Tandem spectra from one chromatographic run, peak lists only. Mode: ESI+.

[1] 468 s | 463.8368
#m/z	rel_int
101.0953	0.53
115.1075	0.48
173.1277	0.46
173.1564	1.00
175.1557	0.31
185.1355	0.49
191.1640	0.32
231.1994	0.30
291.2151	0.39
305.2318	0.28
312.2159	0.40
369.2587	0.29
383.3183	0.55
390.2520	0.31

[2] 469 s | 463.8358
#m/z	rel_int
99.0346	0.32
115.1123	1.00
117.0937	0.36
173.1537	0.43
176.0291	0.30
184.9321	0.50
185.1380	0.55
263.1156	0.32
307.2530	0.29
325.1988	0.29
362.3303	0.43
383.3143	0.39
447.3087	0.50
449.3807	0.33

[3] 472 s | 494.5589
#m/z	rel_int
96.0531	0.08
133.0914	0.10
159.1408	0.08
180.9165	0.11
251.0406	0.08
253.8758	0.12
262.8705	0.09
270.3263	0.21
337.1072	0.08
413.3226	0.11
458.6742	0.09
471.1997	0.10
492.8277	0.13
494.5623	1.00

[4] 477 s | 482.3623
#m/z	rel_int
81.0291	0.24
101.0965	0.21
115.1117	1.00
117.0902	0.64
173.1545	0.68
175.1333	0.36
177.1420	0.19
231.1957	0.17
233.1762	0.19
234.1782	0.20
249.2053	0.20
272.2057	0.19
291.2189	0.25
371.2422	0.30

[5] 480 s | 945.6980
#m/z	rel_int
101.0959	0.14
115.1112	0.48
173.1538	1.00
174.1581	0.16
175.1323	0.27
231.1961	0.54
232.1976	0.20
233.1706	0.25
249.2032	0.21
289.2348	0.19
291.2111	0.12
307.2463	0.15
423.3343	0.16
944.0062	0.10

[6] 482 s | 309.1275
#m/z	rel_int
153.1068	0.03
162.9060	0.10
175.1374	0.11
218.8731	0.10
220.1389	0.14
260.8627	0.08
270.2739	0.14
273.1791	0.11
275.9873	0.03
309.1317	1.00

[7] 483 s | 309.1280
#m/z	rel_int
175.0080	0.11
175.0712	0.11
279.8813	0.08
291.2216	0.08
307.1481	0.11
309.1283	1.00

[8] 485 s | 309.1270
#m/z	rel_int
162.9057	0.14
173.1555	0.10
250.1164	0.11
309.1294	1.00

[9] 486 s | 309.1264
#m/z	rel_int
143.1082	0.13
162.9083	0.12
184.8968	0.07
239.2362	0.05
259.8661	0.03
268.9980	0.07
276.8543	0.05
286.8574	0.05
288.1067	0.07
309.1308	1.00

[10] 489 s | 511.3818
#m/z	rel_int
81.0300	0.25
115.1112	0.63
116.1144	0.12
117.0912	0.80
173.1534	1.00
175.1338	0.24
185.1347	0.13
231.1941	0.30
233.1740	0.26
249.2045	0.11
291.2204	0.18
369.2671	0.12
387.2720	0.10
429.2831	0.11

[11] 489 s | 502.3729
#m/z	rel_int
98.1074	0.21
115.0790	0.19
115.1105	0.55
117.0908	1.00
118.1004	0.21
136.1041	0.19
173.1512	0.79
175.1329	0.74
175.1572	0.23
176.1429	0.20
233.1400	0.28
233.1735	0.36
291.2108	0.35
349.2700	0.23

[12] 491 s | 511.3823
#m/z	rel_int
81.0316	0.17
101.0973	0.11
115.1124	0.64
116.1167	0.11
117.0905	0.50
118.0961	0.11
173.1531	1.00
174.1568	0.14
175.1344	0.24
231.1949	0.22
233.1734	0.36
291.2151	0.09
307.2460	0.15
371.2422	0.13

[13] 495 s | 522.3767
#m/z	rel_int
115.1089	0.86
117.0916	0.77
157.1147	0.86
168.1065	0.83
173.1510	0.71
270.3128	0.91
271.3058	0.74
291.2115	0.83
311.2147	0.80
314.7580	0.74
441.3452	0.69
447.2682	0.77
484.6559	1.00
520.8683	0.69

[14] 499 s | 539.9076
#m/z	rel_int
81.0308	0.34
101.0956	0.16
115.1110	0.86
116.1157	0.17
117.0907	0.55
173.1528	1.00
174.1562	0.19
175.1328	0.74
231.1958	0.31
233.1721	0.52
291.2174	0.14
387.2682	0.19
429.2815	0.19
485.3466	0.13

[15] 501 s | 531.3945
#m/z	rel_int
99.0800	0.14
115.0757	0.41
115.1110	0.54
117.0908	1.00
173.1516	0.24
175.1319	0.35
176.1370	0.30
191.8965	0.14
200.1802	0.21
233.1716	0.22
291.2152	0.27
349.2600	0.14
350.2559	0.14
367.2706	0.22

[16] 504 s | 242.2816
#m/z	rel_int
241.0959	0.20
241.1087	0.09
241.1205	0.16
242.1005	0.21
242.2873	1.00

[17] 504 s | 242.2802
#m/z	rel_int
139.9809	0.21
185.8921	0.16
200.1975	0.11
207.1405	0.19
242.2824	1.00

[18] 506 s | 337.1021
#m/z	rel_int
170.1605	0.21
173.1428	0.23
297.3371	0.12
337.1071	1.00

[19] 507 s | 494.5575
#m/z	rel_int
171.0137	0.81
184.9839	0.68
218.1049	0.73
238.2244	0.62
242.2804	0.65
252.0420	0.62
261.1074	0.76
268.3099	0.81
269.3058	0.78
270.3196	0.73
271.3194	0.54
282.8248	0.62
306.8138	1.00
375.1913	0.51

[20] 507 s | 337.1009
#m/z	rel_int
171.9813	0.13
247.1715	0.10
312.8711	0.12
332.9119	0.12
335.1831	0.10
335.2597	0.08
337.1035	1.00

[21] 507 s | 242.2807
#m/z	rel_int
184.8918	0.18
242.2843	1.00

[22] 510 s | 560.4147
#m/z	rel_int
115.1108	0.85
115.1550	0.19
116.1151	0.19
117.0908	1.00
135.1007	0.19
157.1219	0.20
173.1135	0.21
173.1548	0.23
175.0842	0.21
175.1326	0.67
175.1566	0.21
176.1335	0.27
233.1766	0.41
292.2130	0.19

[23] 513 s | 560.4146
#m/z	rel_int
101.0997	0.12
115.0763	0.11
115.1097	0.41
117.0911	1.00
118.0935	0.15
173.1236	0.09
173.1530	0.73
174.1570	0.16
175.1328	0.39
233.1757	0.25
284.8237	0.10
291.2198	0.15
407.3072	0.09
443.3428	0.09

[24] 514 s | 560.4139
#m/z	rel_int
97.0960	0.14
99.0786	0.22
101.1019	0.14
115.1126	0.57
117.0910	0.51
160.1419	0.14
173.1538	0.58
175.1307	1.00
233.1745	0.78
234.1756	0.16
291.2087	0.20
349.2568	0.17
483.3556	0.15
557.9190	0.17

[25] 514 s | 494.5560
#m/z	rel_int
133.0888	0.70
151.0730	0.58
268.2995	0.88
270.3128	1.00
271.3122	0.45
282.8006	0.73
284.8203	0.70
311.2591	0.67
333.2054	0.55
336.7811	0.58
354.9270	0.58
429.7288	0.82
469.1390	0.48
490.2615	0.64

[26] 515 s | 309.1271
#m/z	rel_int
167.1063	0.11
242.9285	0.09
275.2730	0.05
277.0701	0.10
309.1313	1.00

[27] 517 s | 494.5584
#m/z	rel_int
87.0431	0.81
158.9701	0.97
226.9484	1.00
272.2946	0.65
273.1464	0.65
282.8182	0.81
348.3444	0.61
470.8630	0.26
475.2984	0.55

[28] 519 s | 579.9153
#m/z	rel_int
87.0429	0.50
115.1121	0.54
173.1566	1.00
175.1319	0.52
249.2009	0.61
269.1811	0.52
272.1921	0.54
272.6983	0.45
307.2668	0.41
311.2242	0.45
445.3159	0.41
485.3356	0.45
561.3396	0.43
579.9180	0.46

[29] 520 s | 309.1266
#m/z	rel_int
111.1163	0.14
125.0933	0.15
155.1038	0.11
174.9839	0.11
242.8501	0.08
268.2924	0.04
309.1276	1.00

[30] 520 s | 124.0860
#m/z	rel_int
83.0613	0.04
124.0858	1.00

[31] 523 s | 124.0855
#m/z	rel_int
123.0728	0.15
123.0941	0.43
123.9661	0.20
124.0877	1.00
124.1094	0.18

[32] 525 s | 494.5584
#m/z	rel_int
229.9124	0.10
265.1023	0.11
268.2993	0.05
270.3168	0.11
271.3120	0.10
307.0989	0.14
325.2414	0.11
338.3322	0.08
419.1232	0.06
479.2646	0.09
494.5641	1.00

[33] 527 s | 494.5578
#m/z	rel_int
125.0957	0.55
190.9077	0.27
207.8775	0.73
260.8558	0.43
270.3113	1.00
271.3177	0.64
284.8304	0.48
298.3469	0.70
337.1064	0.75
419.2132	0.27
433.0295	0.36
457.8462	0.68
479.6573	0.39

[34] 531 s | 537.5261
#m/z	rel_int
101.0925	0.15
175.1321	0.08
190.9053	0.09
254.2566	0.11
281.2930	0.24
282.2785	1.00
283.2814	0.28
284.2766	0.13
285.8401	0.14
299.3026	0.28
299.3465	0.18
300.3070	0.15
370.2928	0.13
499.2678	0.09

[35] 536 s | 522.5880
#m/z	rel_int
168.9206	0.51
181.0847	0.51
190.9030	0.98
191.9021	0.49
270.3110	0.56
282.3083	0.40
290.1584	0.47
298.3398	0.40
298.3638	0.49
352.8026	0.49
353.1692	0.45
502.8727	0.38
520.2858	0.47
520.5840	1.00

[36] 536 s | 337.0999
#m/z	rel_int
97.1017	0.17
117.8770	0.06
226.2071	0.15
296.8590	0.09
319.1608	0.14
335.2220	0.12
337.0999	1.00

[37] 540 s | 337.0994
#m/z	rel_int
188.9896	0.09
267.0326	0.07
274.0125	0.12
278.2184	0.09
322.1931	0.11
335.1878	0.06
337.1015	1.00

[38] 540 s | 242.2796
#m/z	rel_int
184.9161	0.18
184.9811	0.12
186.1096	0.12
213.2063	0.17
242.2834	1.00

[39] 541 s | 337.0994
#m/z	rel_int
151.0903	1.00
242.8228	0.58
242.8507	0.85
335.2081	0.51

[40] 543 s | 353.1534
#m/z	rel_int
110.1049	0.18
115.1088	0.27
171.1514	0.14
186.8870	0.07
191.1582	0.13
216.9178	0.18
285.8059	0.11
305.1339	0.14
351.2035	0.14
351.2290	0.16
353.1572	1.00

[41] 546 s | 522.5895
#m/z	rel_int
80.9336	0.08
165.1529	0.12
168.9235	0.08
187.0603	0.11
188.9083	0.08
190.9012	0.20
198.8642	0.12
287.0802	0.08
290.8242	0.10
298.3549	0.08
299.3456	0.09
358.8135	0.08
481.2860	0.09
522.5973	1.00

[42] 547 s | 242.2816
#m/z	rel_int
180.0789	0.19
242.2849	1.00

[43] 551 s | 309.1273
#m/z	rel_int
80.9478	0.08
140.9129	0.07
171.1409	0.07
193.1705	0.10
262.8278	0.05
293.2162	0.04
307.2211	0.07
309.1293	1.00

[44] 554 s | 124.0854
#m/z	rel_int
123.0897	0.10
123.9667	0.09
124.0355	0.09
124.0856	1.00
124.1508	0.11

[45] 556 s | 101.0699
#m/z	rel_int
101.0702	1.00

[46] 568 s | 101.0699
#m/z	rel_int
100.0779	0.31
101.0708	1.00
101.1165	0.27

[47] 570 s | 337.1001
#m/z	rel_int
198.8672	0.47
208.9158	0.58
252.1399	1.00
278.1985	0.56
284.1324	0.42
290.1322	0.86
303.2798	0.61
307.1452	0.67
315.9927	0.39
319.1868	0.56
335.1903	0.69
335.2414	0.64

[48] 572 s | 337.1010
#m/z	rel_int
169.1981	0.11
208.9129	0.05
335.3069	0.08
337.1060	1.00

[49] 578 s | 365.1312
#m/z	rel_int
133.0981	0.20
196.8695	0.16
298.9700	0.11
303.0054	0.24
363.1380	0.26
363.2271	0.27
365.1359	1.00

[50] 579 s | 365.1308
#m/z	rel_int
158.9627	0.10
196.8562	0.11
198.8639	0.17
198.8900	0.12
204.9827	0.08
206.8975	0.14
247.1311	0.15
251.0662	0.11
347.1488	0.10
351.2423	0.10
359.8564	0.07
363.2075	0.08
363.3555	0.06
365.1354	1.00

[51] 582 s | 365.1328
#m/z	rel_int
115.0769	0.17
203.0651	0.19
206.8942	0.10
257.1800	0.15
277.1464	0.15
349.2291	0.11
365.1346	1.00

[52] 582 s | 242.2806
#m/z	rel_int
90.9752	1.00
208.0560	0.35

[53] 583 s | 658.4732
#m/z	rel_int
115.1127	0.42
173.1498	0.25
216.9025	0.25
231.1970	0.27
269.2531	0.50
272.2142	0.25
387.1525	0.26
423.2748	0.29
427.2885	0.33
599.2748	0.26
603.3915	0.26
655.4868	0.26
656.5088	0.39
658.4769	1.00

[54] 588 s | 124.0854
#m/z	rel_int
123.0897	0.18
124.0380	0.07
124.0624	0.11
124.0864	1.00

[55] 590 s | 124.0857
#m/z	rel_int
109.0505	0.04
124.0861	1.00

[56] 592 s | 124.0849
#m/z	rel_int
109.0648	0.10
124.0859	1.00

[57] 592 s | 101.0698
#m/z	rel_int
101.0715	1.00
101.1045	0.21

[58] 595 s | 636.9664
#m/z	rel_int
87.0410	0.20
115.1118	0.22
117.0915	0.21
135.1021	0.27
173.1519	0.26
283.2651	0.25
292.2998	0.26
301.2123	0.33
399.2410	0.20
409.2589	0.20
417.2299	0.30
501.2937	0.22
622.6819	0.23
636.9681	1.00

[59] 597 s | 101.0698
#m/z	rel_int
82.9362	0.03
101.0713	1.00

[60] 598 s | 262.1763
#m/z	rel_int
149.0506	0.69
161.0984	1.00
179.1019	0.95
204.0136	0.58
205.1185	0.55
206.1221	0.56
220.1679	0.22
228.2276	0.35
237.8981	0.35
238.9128	0.31
243.1237	0.62
245.1524	0.42
247.1490	0.29

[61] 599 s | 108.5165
#m/z	rel_int
88.0061	0.63
88.0201	0.61
97.0097	0.66
97.0293	0.83
98.0133	1.00
100.0120	0.63
100.9523	0.49
106.0165	0.49

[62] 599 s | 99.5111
#m/z	rel_int
76.9370	0.93
79.0173	0.76
83.9970	0.55
88.0005	0.76
88.0240	0.95
91.0055	0.43
97.0096	1.00
97.0313	0.83

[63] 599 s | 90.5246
#m/z	rel_int
79.0184	0.83
79.5191	0.48
81.2169	0.09
81.2726	0.54
81.5241	0.57
88.0217	1.00
88.5225	0.46

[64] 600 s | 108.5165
#m/z	rel_int
74.9396	0.45
83.9988	0.31
87.0040	1.00
88.0224	0.76
89.9636	0.64
98.0127	0.64

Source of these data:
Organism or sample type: Homo sapiens
Acquired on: maXis
Sample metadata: method: reverse phase C18, positive ESI, Maxis Impact II; clinical group: healthy; material: skin swab, lower back; time: Week 4
Project: Lululemon clothes study
